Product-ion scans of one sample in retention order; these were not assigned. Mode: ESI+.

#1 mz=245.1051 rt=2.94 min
30-100%: 120.0362,154.0369
5-30%: 70.0061,98.0100,103.0050,126.0348,153.0284,155.0379,172.0778,200.9876,245.1030
0-5%: 71.0111,98.9252,110.0237,121.0387,125.0277,137.0280,167.9487,182.9803,185.9609,186.8958,217.1068

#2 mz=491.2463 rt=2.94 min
30-100%: 70.0070,120.0369,136.0349,199.0787,217.1056,227.0773,229.0932,229.1296,235.1197,344.1679
5-30%: 86.0429,121.0393,129.0589,183.0806,213.0971,230.1330,245.1026,247.1032,326.1573,345.1705,374.1569,491.2447

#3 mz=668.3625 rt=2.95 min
30-100%: 212.0756,229.1299,440.2432
5-30%: 167.0461,184.0759,195.0473,201.0945,213.0783,230.1332,309.1302,326.1560,343.1838,423.2147,441.2433
0-5%: 70.0070,229.0939,264.1122,344.1849,651.3342

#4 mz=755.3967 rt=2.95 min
30-100%: 212.0750,229.1293,440.2430
5-30%: 86.0449,184.0767,203.0374,213.0786,230.1311,244.1053,309.1374,316.1349,343.1866,423.2213,441.2478,527.2473,755.4036
0-5%: 195.0463,326.1547,354.1548,413.1953,482.2205,510.2213

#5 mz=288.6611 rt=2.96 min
30-100%: 110.0245,116.0255,178.1014,223.1291,251.1267
5-30%: 70.0071,86.0439,111.0285,138.0272,224.1327,252.1307
0-5%: 84.0269,95.0095,129.0599,166.0244,179.1069,181.0771,183.1162,206.1010,211.1156,233.1147,234.0959

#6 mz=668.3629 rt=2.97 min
30-100%: 212.0757,229.1292,440.2443
5-30%: 70.0070,167.0475,184.0764,195.0472,201.0948,213.0792,230.1338,309.1313,326.1555,343.1836,423.2151,441.2473
0-5%: 183.1167,229.0933,264.1139,292.1107,327.1549,344.1872,377.2088

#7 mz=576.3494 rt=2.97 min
30-100%: 110.0251,183.1173,211.1166,223.1297,251.1278,326.1927
5-30%: 70.0064,86.0440,111.0287,116.0255,138.0262,178.1006,184.1198,206.0995,212.1189,224.1310,229.1293,252.1307,327.1962,439.2851,461.2819,576.3488

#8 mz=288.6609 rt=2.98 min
30-100%: 110.0248,116.0249,178.1014,223.1294,251.1286
5-30%: 70.0071,83.0071,84.0275,86.0432,111.0290,138.0252,183.1174,224.1328
0-5%: 112.0408,120.0364,129.0575,130.0236,155.0581,179.1014,235.1044,243.1270,252.1317

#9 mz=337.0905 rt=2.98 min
30-100%: 70.0070,110.0243,120.0365
5-30%: 84.0259,86.0441,98.9248,101.9006,111.0264,116.0254,129.0595,130.0432,147.0742,167.0507,177.0693,179.9285,197.9450,201.0987,212.0747,215.9571,244.1442,292.9668,337.0889

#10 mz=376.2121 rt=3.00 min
30-100%: 120.0366,229.1300
5-30%: 70.0071,121.0392,183.1174,217.1063,230.1325
0-5%: 86.0429,98.9251,103.0063,110.0246,149.0211,245.1082,292.9726,376.2154

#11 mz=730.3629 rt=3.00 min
30-100%: 244.1424,730.3621
5-30%: 70.0070,129.0597,147.0746,217.1077,226.1298,245.1460,340.1174,391.2236,459.2042,488.2824
0-5%: 167.0477,218.1099,245.1056,312.1199,341.1208,344.1691,358.1238,487.1912,489.2887,505.1950

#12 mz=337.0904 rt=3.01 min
30-100%: 84.0272,110.0250,120.0369,129.0606,197.9456,244.1425
5-30%: 70.0074,92.9931,98.9257,101.9018,104.0022,116.9429,147.0764,155.0568,179.9329,203.1003,215.9571,217.1057,226.1289,266.1393,292.9691,337.0917

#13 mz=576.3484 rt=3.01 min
30-100%: 110.0247,183.1175,211.1168,223.1294,251.1270,326.1912
5-30%: 70.0078,116.0235,129.0611,178.1021,184.1182,212.1183,215.1124,224.1353,229.1299,252.1274,314.1597,324.2144,327.1960,363.1662,461.2826,576.3453

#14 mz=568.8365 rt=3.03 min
30-100%: 230.0884
5-30%: 70.0067,213.0602,226.0924,231.0919,339.1891,468.2407,469.2435
0-5%: 86.0429,129.0602,133.0201,198.0942,227.0939,228.1459,243.1107,329.1678,340.1926,553.3351

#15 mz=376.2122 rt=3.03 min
30-100%: 120.0368,229.1297
5-30%: 70.0075,121.0407,183.1175,217.1070,230.1327
0-5%: 86.0436,103.0055,132.0614,149.0237,245.1051,292.9659,376.2137

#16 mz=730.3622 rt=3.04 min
30-100%: 244.1432,730.3622
5-30%: 70.0069,147.0747,217.1061,226.1324,245.1458,340.1205,358.1250,391.2278,459.1992,488.2804,489.2822
0-5%: 120.0374,129.0616,215.0605,227.1362,229.1292,230.0561,244.1063,245.1055,246.1469

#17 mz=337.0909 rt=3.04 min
30-100%: 110.0249
5-30%: 70.0074,84.0271,98.9259,102.0080,116.9422,119.9163,120.0356,129.0596,130.0444,147.0756,155.0569,179.9318,197.9463,203.0944,215.9571,217.1062,244.1415,248.1270,274.9567,292.9673,337.0941

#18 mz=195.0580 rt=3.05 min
30-100%: 138.0261,150.9313,195.0581
5-30%: 72.8803,83.0073,110.0245,122.9988,132.9173,142.9151
0-5%: 70.8985,90.8957,94.9610,98.0115,100.8939,101.9035,108.9892,111.9400,139.0286,155.9356,157.0279

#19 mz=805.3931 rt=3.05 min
30-100%: 428.2070
5-30%: 120.0359,231.0919,323.1580,331.1474,429.2102,430.2126,527.2781,575.2814,805.3948
0-5%: 155.0430,203.0927,217.1075,226.0942,229.1310,244.1063,245.1086,251.1003,378.1731,404.1524,475.2321,528.2771

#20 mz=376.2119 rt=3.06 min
30-100%: 120.0371,229.1298
5-30%: 70.0071,121.0400,217.1070,230.1321,245.1043
0-5%: 71.0099,86.0439,98.0109,103.0053,110.0242,132.0397,149.0219,183.1178,216.0871,263.1158,292.9679

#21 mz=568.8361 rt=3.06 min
30-100%: 230.0883
5-30%: 70.0065,129.0599,133.0198,213.0594,226.0941,231.0922,339.1886,468.2403,469.2438
0-5%: 72.0231,86.0431,186.0915,200.1080,227.0949,243.1134,284.1043,329.1648,340.1880,470.2480,553.3395,567.3077

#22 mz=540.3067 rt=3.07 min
30-100%: 200.1107,215.1125
5-30%: 70.0063,86.0442,116.0250,141.0634,155.0809,171.0444,183.0813,183.1174,201.1117,211.1155,216.1150,228.1092,308.1806,316.1685,336.1440,391.2226,409.2353,523.2871,537.2998,538.3009

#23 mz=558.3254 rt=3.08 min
30-100%: 263.1183,360.1798
5-30%: 70.0068,126.0129,171.1145,199.1153,264.1214,361.1839
0-5%: 72.0233,129.0605,166.0509,167.0819,195.0827,200.1113,362.1865,416.1953,438.7183,509.7455

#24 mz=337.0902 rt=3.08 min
30-100%: 110.0247
5-30%: 70.0074,83.0070,84.0268,98.9270,101.8991,111.0267,120.0355,129.0599,130.0443,147.0749,156.0397,161.0724,179.9304,197.9444,215.9586,217.1065,244.1423,245.1074,249.1099,292.9659,337.0893

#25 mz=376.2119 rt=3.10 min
30-100%: 70.0075,120.0362,229.1297
5-30%: 86.0440,98.0105,110.0249,115.0445,121.0399,149.0237,183.1198,217.1080,230.1338,245.1047,274.9572,292.9690
0-5%: 116.0253,170.0261,171.0383,200.1083,231.0970,252.9455,256.9357

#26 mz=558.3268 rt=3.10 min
30-100%: 263.1186,360.1798
5-30%: 70.0073,126.0129,171.1157,200.1123,264.1205,361.1831
0-5%: 116.0258,120.0364,129.0599,166.0526,195.0826,197.0992,199.1117,229.1308,362.1883,438.2092

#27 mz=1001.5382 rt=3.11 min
30-100%: 292.1150,310.1985,421.1607,581.3636,617.2950,730.3779,731.3867,787.4078,1001.5402
5-30%: 181.0639,197.0993,215.1101,367.2257,385.2376,422.1637,518.2183,582.3703,589.2988,618.2989,702.3766,710.4142,788.4012

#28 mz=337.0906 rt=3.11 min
30-100%: 70.0067,110.0250,244.1439
5-30%: 84.0282,101.9022,116.0242,116.9410,120.0376,129.0596,147.0752,155.0556,179.9308,197.9439,209.1096,215.9588,217.1053,220.0856,226.1295,266.1406,292.9697,313.1704,337.0864

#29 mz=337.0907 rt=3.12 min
30-100%: 110.0246
5-30%: 70.0068,84.0276,98.9255,101.9004,116.0243,120.0376,129.0596,130.0439,139.0815,147.0736,179.9318,184.0750,197.9429,215.9586,237.1111,244.1431,256.9441,266.1408,274.9541,292.9684,337.0904

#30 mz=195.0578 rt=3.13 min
30-100%: 138.0262
5-30%: 90.8949,110.0244,122.9990,130.9198,132.9173,139.0281,142.9159,150.9321,195.0589
0-5%: 68.9873,70.8995,72.8795,83.0060,100.8919,108.9932,111.9376,148.9377,155.9372,163.0284,168.9445,173.9500

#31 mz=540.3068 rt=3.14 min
30-100%: 200.1111,215.1124
5-30%: 70.0068,86.0451,110.0230,116.0266,129.0603,136.0398,155.0806,169.0984,183.0821,183.1181,201.0941,227.0770,228.1101,229.1300,308.1784,312.1732,409.2378,509.3030,537.3021,538.3005

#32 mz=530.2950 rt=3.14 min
30-100%: 127.0450,155.0451,229.1300,230.1331,383.2143
5-30%: 70.0052,110.0285,116.0254,120.0371,129.0594,156.0438,183.1184,195.0665,215.1140,217.1074,240.1450,245.1036,286.1582,302.1293,384.2076,527.2450,530.2996

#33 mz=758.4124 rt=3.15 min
30-100%: 344.1684
5-30%: 171.0790,199.0777,217.1066,227.0766,245.1046,268.1449,345.1714,491.2435,588.3028,589.3041,758.4139
0-5%: 70.0075,228.0794,229.0917,247.1067,326.1560,387.2300,415.2272,471.2162,590.3046,659.3415

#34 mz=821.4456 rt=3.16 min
30-100%: 169.0990,215.1126,272.1408,338.1210,385.2347,409.1989,437.1957,550.2852,607.3078
5-30%: 155.0435,216.1153,310.1966,339.1219,367.2230,386.2373,410.2052,438.2004,522.2898,551.2881,581.3641,608.3103,818.4180

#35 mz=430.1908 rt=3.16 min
30-100%: 310.1453,380.6532,381.1537,430.1902
5-30%: 72.0236,83.9910,129.0596,217.0905,261.1086,287.1390,296.1449,316.1274,330.1214,363.1658,366.1667,380.1606,381.6570,407.1872
0-5%: 86.0424,266.1051,269.0834,398.1562

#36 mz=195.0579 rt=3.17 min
30-100%: 138.0259
5-30%: 83.0058,90.8956,110.0248,122.9992,132.9183,139.0266,142.9154,150.9314,195.0590
0-5%: 70.8992,91.0040,100.8933,104.9950,107.0025,108.0077,108.9919,130.9198,135.0107,136.0085,168.9465,173.9558

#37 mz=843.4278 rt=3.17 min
30-100%: 843.4269
0-5%: 86.0456,155.0455,181.0640,186.0588,215.1142,223.0797,226.0917,227.0811,268.1455,270.1193,299.1435,309.1385,341.1771,344.1742,466.2325,584.2233,603.3458,604.3450,704.9935,744.3469,745.3635

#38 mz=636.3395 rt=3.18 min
30-100%: 233.1037,261.1018,376.1773
5-30%: 70.0081,86.0454,116.0254,120.0372,136.0343,229.1299,233.1417,234.1042,261.1378,262.1074,279.1134,358.2011,377.1758
0-5%: 110.0247,234.1407,280.1113,337.0852,493.2758,494.2874

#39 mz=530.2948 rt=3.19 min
30-100%: 127.0441,155.0449,229.1297
5-30%: 70.0071,120.0368,230.1327,284.1205,302.1343
0-5%: 128.0483,156.0476,183.1167,217.1076,245.1077,274.1344,376.2124,399.1938

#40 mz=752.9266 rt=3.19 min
30-100%: 215.1120,453.2384,653.3633
5-30%: 216.1154,226.0934,230.0887,316.1728,340.1471,344.1687,357.1759,425.2429,454.2427,522.2593,537.2994,540.2747,588.3028,620.3435,635.3534,636.3387,638.3506,639.3556,654.3678

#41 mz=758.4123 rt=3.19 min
30-100%: 344.1686
5-30%: 199.0803,215.1124,217.1068,226.0960,227.0768,229.0940,245.1052,247.1083,268.1445,345.1718,491.2476,588.3009,589.3031,758.4185
0-5%: 70.0072,171.0812,326.1525,387.2325,415.2291,590.3008,659.3394

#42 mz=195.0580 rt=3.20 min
30-100%: 138.0259,195.0578
5-30%: 83.0062,90.8962,110.0248,122.9987,132.9173,139.0273,142.9153,150.9310,155.9364,168.9436
0-5%: 96.9886,100.8956,101.9007,104.9838,107.0026,135.0045,136.8903,148.9357

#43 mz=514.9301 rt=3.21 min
30-100%: 173.0952
5-30%: 70.0054,86.0438,110.0248,115.0411,116.0255,128.0664,136.0356,174.1000,198.0930,201.0931,215.1129,226.0985,229.1331,326.1921,340.1414,401.6671,410.1619,458.6869,459.2005,459.6904,500.2491

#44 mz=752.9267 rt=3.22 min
30-100%: 215.1117
5-30%: 216.1135,226.0938,230.0869,316.1694,331.1486,340.1477,409.2363,425.2437,453.2386,522.2647,537.3035,540.2775,541.2834,620.3400,625.3664,635.3513,636.3398,638.3495,639.3528,653.3629,654.3676

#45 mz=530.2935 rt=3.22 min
30-100%: 127.0443,155.0447,229.1298
5-30%: 70.0067,120.0365,230.1337,284.1202
0-5%: 128.0457,156.0457,183.1167,217.1071,245.1057,274.1347,302.1320,376.2115,399.1954

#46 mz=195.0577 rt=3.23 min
30-100%: 110.0253,138.0261
5-30%: 83.0084,90.8961,108.9932,123.0002,132.9162,142.9141,148.9349,150.9310,195.0579
0-5%: 68.9877,70.9025,72.8792,111.0282,111.9363,129.9523,139.0296,140.9184,168.9456

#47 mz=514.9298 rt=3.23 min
30-100%: 173.0968,245.0901
5-30%: 70.0077,86.0430,110.0243,116.0263,120.0362,129.0608,171.1158,174.0954,181.0611,197.0981,198.0945,201.0975,217.1132,226.0931,227.0789,342.1711,427.2603,455.2626,459.1988,472.2945

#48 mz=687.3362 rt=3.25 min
30-100%: 229.1297
5-30%: 70.0069,189.0555,212.0759,217.0555,230.1324,288.1020,309.1293,440.2430,441.2459,534.2180,647.3012
0-5%: 167.0468,185.0595,218.0580,314.1343,343.1852,419.1846,454.1862,516.2059,535.2209,619.3052

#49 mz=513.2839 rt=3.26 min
30-100%: 171.1154,245.0905,342.1680,455.2585
5-30%: 70.0069,72.0232,83.9903,120.0365,195.0819,199.1147,214.1119,217.1065,227.0761,246.0933,343.1715,355.1487,358.1979,427.2620,428.2672,456.2627,472.2867,486.2653

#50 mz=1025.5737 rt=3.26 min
30-100%: 583.3226,781.4653,827.4341,828.4376,1025.5754
5-30%: 245.0913,342.1684,373.1592,455.2583,584.3275,653.4043,782.4694,829.4393
0-5%: 199.1155,355.1477,356.1354,472.2812,486.2654,555.3307,682.3954,730.3797,783.4725

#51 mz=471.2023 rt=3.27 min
30-100%: 120.0379,171.0432,217.0557,229.1308
5-30%: 74.0039,83.9918,86.0465,110.0249,116.0240,127.0404,129.0235,129.0602,159.0410,167.0472,189.0553,211.1164,212.0784,230.1300,364.1021,382.1186,449.1732,454.1824

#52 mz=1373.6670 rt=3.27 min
30-100%: 229.1288,440.2427,934.4235,935.4299,1373.6641
5-30%: 212.0759,441.2441,442.2488,534.2145,553.3304,619.2642,647.3031,706.3194,755.3978,821.3392,822.3327,906.4311,916.4059,917.4120,936.4148,1086.5538,1145.5128

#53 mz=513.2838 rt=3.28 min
30-100%: 171.1157,245.0911
5-30%: 70.0071,72.0232,116.0254,120.0370,195.0831,199.1141,217.1071,227.0779,246.0949,342.1677,343.1700,355.1475,358.2024,427.2636,455.2581,456.2599,472.2843,473.2901
0-5%: 83.9904,167.0842

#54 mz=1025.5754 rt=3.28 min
30-100%: 583.3234,781.4653,827.4352,828.4372,1025.5730
5-30%: 342.1682,455.2602,584.3251,653.4043,782.4656,829.4384
0-5%: 245.0907,343.1714,355.1482,373.1605,486.2621,555.3315,585.3290,654.4080,682.3885,783.4700,830.4433

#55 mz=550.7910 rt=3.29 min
30-100%: 230.0890,337.2116,365.2066
5-30%: 70.0075,116.0251,133.0207,136.0352,155.0456,183.1175,213.0610,217.1065,229.1273,231.0913,235.1190,240.1474,245.1064,252.1140,263.1194,338.0916,366.2081,399.1985
0-5%: 360.1782

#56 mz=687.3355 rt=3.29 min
30-100%: 229.1304
5-30%: 70.0066,86.0446,171.0435,184.0780,212.0775,217.0552,226.0882,230.1309,251.1292,288.1008,309.1285,363.1638,428.2035,440.2422,485.2250,516.2158,534.2199,535.2198,685.3660
0-5%: 341.1761,572.2783

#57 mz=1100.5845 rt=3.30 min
30-100%: 594.3238,838.4534,1100.5865
5-30%: 217.1053,230.0864,263.1221,337.2083,360.1778,365.2072,366.2094,399.1908,440.2443,577.3018,595.3264,604.3138,609.3420,839.4571,840.4531,871.4755,872.4766
0-5%: 245.1064,596.3335

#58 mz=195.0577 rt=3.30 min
30-100%: 138.0258,195.0586
5-30%: 72.8797,83.0056,110.0241,122.9987,132.9168,139.0276,142.9124,150.9312,155.9376
0-5%: 90.8959,96.9904,100.8942,104.9842,111.9367,114.9591,116.9392,133.0544,160.9536,165.0450,168.9456

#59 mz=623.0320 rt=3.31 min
30-100%: 477.9832,540.0024,623.0317
5-30%: 331.9383,351.9463,393.9612,413.9666,415.9633,455.9798,475.9873,541.0051,558.0136
0-5%: 457.9741,478.9781

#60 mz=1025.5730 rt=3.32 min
30-100%: 583.3217,781.4689,827.4328,828.4373,1025.5735
5-30%: 245.0880,342.1687,455.2590,584.3242,653.4028,682.3892,683.3961,782.4697,829.4345
0-5%: 314.1727,355.1467,356.1323,373.1600,456.2598,486.2683,730.3768,783.4631

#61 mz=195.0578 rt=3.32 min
30-100%: 138.0262
5-30%: 90.8967,110.0257,122.9991,132.9160,142.9151,150.9311,195.0581
0-5%: 72.8816,83.0053,96.9930,104.9871,107.0034,108.9134,108.9917,109.9439,111.0277,113.9175,139.0270,148.9344,155.9394,168.9495

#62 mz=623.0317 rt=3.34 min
30-100%: 477.9831,540.0031,623.0322
5-30%: 289.9259,331.9387,351.9456,393.9608,413.9664,415.9632,455.9803,457.9790,475.9878,541.0043,558.0133
0-5%: 353.9406,395.9579,478.9818

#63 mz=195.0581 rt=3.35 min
30-100%: 138.0262,195.0570
5-30%: 83.0088,90.8954,98.9272,110.0256,122.9999,132.9179,139.0308,142.9149,150.9312
0-5%: 70.9010,72.8798,101.9013,114.9642,120.0120,129.9527,134.9549,136.9825,145.9749,155.9389,168.9429

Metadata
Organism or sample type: Bacteroides thetaiotaomicron
Acquired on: impact HD
Setting: anaerobic
Time: 48 h
Treatment: chemical mixture
Medium: diluted BHI
Strain: VPI-5482
Extract: 50% methanol-water
Study: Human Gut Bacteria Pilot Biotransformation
